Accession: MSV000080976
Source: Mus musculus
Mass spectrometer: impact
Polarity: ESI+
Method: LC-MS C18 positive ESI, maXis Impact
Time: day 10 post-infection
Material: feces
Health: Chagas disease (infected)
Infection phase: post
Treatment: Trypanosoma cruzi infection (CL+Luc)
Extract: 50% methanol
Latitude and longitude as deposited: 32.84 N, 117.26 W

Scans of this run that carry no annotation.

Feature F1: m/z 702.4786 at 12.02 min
87.049 31
99.085 24
117.095 30
133.087 28
157.123 19
175.135 23
177.117 20
226.954 78
389.251 20
409.267 42
409.766 25
438.791 23
447.284 32
467.307 35
467.815 23
489.306 26
496.327 30
525.342 46
554.368 48
555.362 21
571.849 26
665.445 20
679.446 21
681.702 33
681.951 100
682.205 79
682.463 28
684.960 24
685.217 27
698.947 33
699.468 33

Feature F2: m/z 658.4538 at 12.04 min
175.137 22
177.118 24
216.928 17
226.955 17
361.220 17
388.245 19
409.270 24
424.270 25
424.773 18
439.278 20
453.298 22
467.308 22
468.300 23
475.309 24
477.304 17
482.314 21
489.324 18
497.322 21
504.331 29
525.353 26
526.343 20
533.346 20
540.357 29
540.854 19
569.376 19
583.391 17
584.386 19
598.393 29
655.436 23
655.935 60
656.191 100
656.440 65
656.693 37
656.946 23

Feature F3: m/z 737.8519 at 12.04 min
99.086 31
108.091 27
115.081 29
117.096 88
157.108 33
157.125 34
175.137 73
186.127 36
215.150 23
233.179 35
313.202 32
351.225 24
371.240 24
380.248 44
389.251 65
409.268 75
409.772 28
438.289 100
438.790 35
447.293 95
467.310 95
467.811 23
496.331 77
496.833 29
505.334 87
525.351 63
525.853 23
554.373 47
554.871 22
563.376 68
583.395 35
583.897 21
612.415 25
621.417 74
679.461 78
680.463 23

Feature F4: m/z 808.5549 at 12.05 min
117.096 5
157.124 3
175.136 2
388.248 2
389.251 3
405.247 2
409.268 3
417.265 3
438.294 4
438.791 2
446.286 5
446.791 3
447.296 3
463.293 3
467.311 3
467.808 2
475.307 4
489.324 2
496.329 3
504.330 3
505.333 3
525.855 2
533.351 3
554.373 2
562.371 3
563.375 2
591.388 2
621.419 3
679.461 3
745.512 2
753.497 2
759.518 3
759.855 5
760.190 5
795.543 3
808.553 100

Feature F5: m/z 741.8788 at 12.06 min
117.096 56
157.127 22
175.137 36
186.129 36
233.178 29
313.202 30
331.211 23
351.229 36
371.243 31
380.250 66
389.254 57
409.271 88
409.771 40
438.291 99
438.794 48
447.294 84
467.311 100
467.814 52
496.332 85
496.835 46
505.335 60
525.354 80
525.856 46
554.375 60
554.874 28
563.378 58
583.396 37
583.898 21
612.417 30
621.421 64
622.425 23
679.462 69
680.466 26
737.503 79
738.506 33
740.248 30

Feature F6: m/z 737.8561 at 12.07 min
87.050 21
99.087 35
115.081 24
117.096 84
157.109 28
157.127 40
175.137 77
186.128 38
215.149 25
233.178 39
313.202 34
331.212 25
351.229 33
371.245 28
380.249 53
389.253 67
409.271 73
409.773 23
438.291 96
438.794 33
447.296 100
467.311 89
467.815 34
496.333 75
496.835 33
505.337 85
525.355 51
554.376 52
554.873 22
563.380 85
583.395 28
612.417 23
621.421 70
622.423 26
679.464 70
680.467 25

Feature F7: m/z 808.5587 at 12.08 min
99.086 3
117.096 4
157.128 3
175.138 4
186.128 2
359.225 2
388.245 3
389.254 2
409.272 2
417.268 4
417.770 2
438.292 4
446.289 5
446.792 3
447.293 3
467.311 4
475.310 4
496.836 3
504.331 4
504.833 3
505.337 3
533.351 3
533.855 3
540.360 2
554.378 2
562.375 4
562.876 3
563.376 3
679.457 3
737.503 5
744.848 3
759.526 4
759.855 5
760.194 3
795.554 3
808.557 100

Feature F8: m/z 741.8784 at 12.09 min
99.086 21
117.096 50
157.126 21
175.137 36
186.129 30
233.179 25
313.202 23
351.228 27
371.243 23
380.249 56
380.751 22
389.253 56
409.270 77
409.772 34
438.292 100
438.794 42
447.295 71
467.311 96
467.814 46
496.332 85
496.834 46
505.336 64
525.354 69
525.855 43
554.375 52
554.875 32
563.379 54
583.394 39
583.896 24
612.416 26
621.421 55
679.461 70
680.465 29
737.503 77
738.509 34
740.247 22

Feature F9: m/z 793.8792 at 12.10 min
99.086 3
115.080 3
117.095 4
172.114 3
175.138 3
380.250 3
395.255 4
409.273 4
419.264 3
424.276 6
438.292 5
447.294 4
453.296 5
453.799 3
467.312 4
467.816 3
482.317 5
482.817 3
496.330 4
496.832 3
505.337 3
511.338 4
540.359 3
563.379 3
569.382 4
598.398 3
621.421 3
627.420 3
679.462 3
737.503 3
744.847 13
745.182 13
745.519 11
745.847 5
767.517 3
793.881 100

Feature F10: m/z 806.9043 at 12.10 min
99.085 51
115.081 48
117.096 100
157.128 59
175.138 100
186.128 38
380.249 39
388.248 43
389.255 61
405.248 40
409.269 76
417.269 55
438.290 73
446.291 88
447.293 68
463.290 40
467.311 56
475.309 53
475.810 44
496.335 53
504.329 81
504.833 42
505.336 52
525.356 59
533.351 57
562.369 46
591.390 43
620.409 45
621.423 41
679.461 80
695.460 50
737.502 64
753.499 43
759.853 53
795.549 57
796.552 45

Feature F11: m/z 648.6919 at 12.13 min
117.097 6
175.136 4
226.957 4
409.275 4
417.270 5
424.278 6
424.776 4
431.283 6
433.279 4
438.290 4
453.292 5
460.305 4
467.310 5
475.306 4
482.319 5
489.320 5
496.331 7
496.838 4
511.338 4
518.852 4
533.346 4
547.369 4
554.377 4
562.375 4
569.377 5
583.395 6
591.394 4
612.410 4
645.188 4
645.440 7
645.688 4
646.425 5
648.689 100

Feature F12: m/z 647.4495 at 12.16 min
117.098 57
175.137 65
380.252 46
389.255 49
409.269 82
410.265 49
417.270 45
424.277 49
433.278 68
446.287 77
447.295 90
461.293 58
467.303 49
467.812 47
475.308 53
482.316 45
482.816 49
496.331 45
496.840 67
511.331 51
518.342 47
526.344 49
540.355 73
554.873 46
569.372 57
583.392 63
621.415 44
644.927 86
645.192 100
645.433 94
645.680 60

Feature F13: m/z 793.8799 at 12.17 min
99.086 2
115.081 2
117.096 4
157.127 3
175.138 3
389.253 3
395.253 3
409.268 3
419.262 3
424.274 4
438.289 4
447.296 3
453.295 5
453.799 3
467.311 5
482.315 5
496.331 4
505.336 3
511.336 4
511.840 2
525.353 4
540.358 4
540.862 2
554.375 3
569.377 3
569.880 3
583.397 3
598.400 3
651.427 3
679.458 4
737.501 3
744.848 6
745.180 7
745.515 4
767.513 3
793.880 100

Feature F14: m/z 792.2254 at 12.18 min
117.096 67
157.127 32
175.137 65
233.177 45
380.249 41
389.252 40
395.256 41
409.270 40
419.263 32
424.275 59
438.292 62
438.795 33
447.295 45
453.295 65
467.308 41
467.810 35
477.306 33
482.317 47
496.330 43
496.831 35
505.336 39
511.336 40
525.354 43
540.357 55
563.376 41
569.377 38
598.398 41
621.420 41
679.459 43
709.470 45
737.505 46
744.846 78
745.178 100
745.515 80
745.850 37
767.509 35

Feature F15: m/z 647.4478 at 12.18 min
81.037 39
117.097 74
133.091 40
175.141 39
347.202 42
359.220 36
405.246 41
424.280 58
431.790 42
438.291 41
446.291 41
453.295 43
460.307 50
467.312 45
475.304 37
489.317 37
489.826 45
490.311 42
496.324 34
497.324 44
511.338 44
518.347 48
525.348 38
548.364 62
576.885 42
577.370 38
633.931 38
644.671 41
644.936 58
645.183 100
645.432 66

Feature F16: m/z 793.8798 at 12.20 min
99.086 3
117.096 5
157.126 3
175.138 3
186.129 2
233.178 3
395.255 4
409.272 3
424.274 5
438.291 5
447.296 3
453.296 5
467.311 5
467.813 3
482.316 5
496.334 3
505.337 3
511.339 4
511.838 2
525.354 2
540.358 4
554.372 3
563.381 3
569.382 3
583.395 2
598.400 3
621.418 3
679.464 3
709.475 3
737.499 4
744.846 5
745.183 10
745.517 6
745.848 4
767.514 3
793.880 100
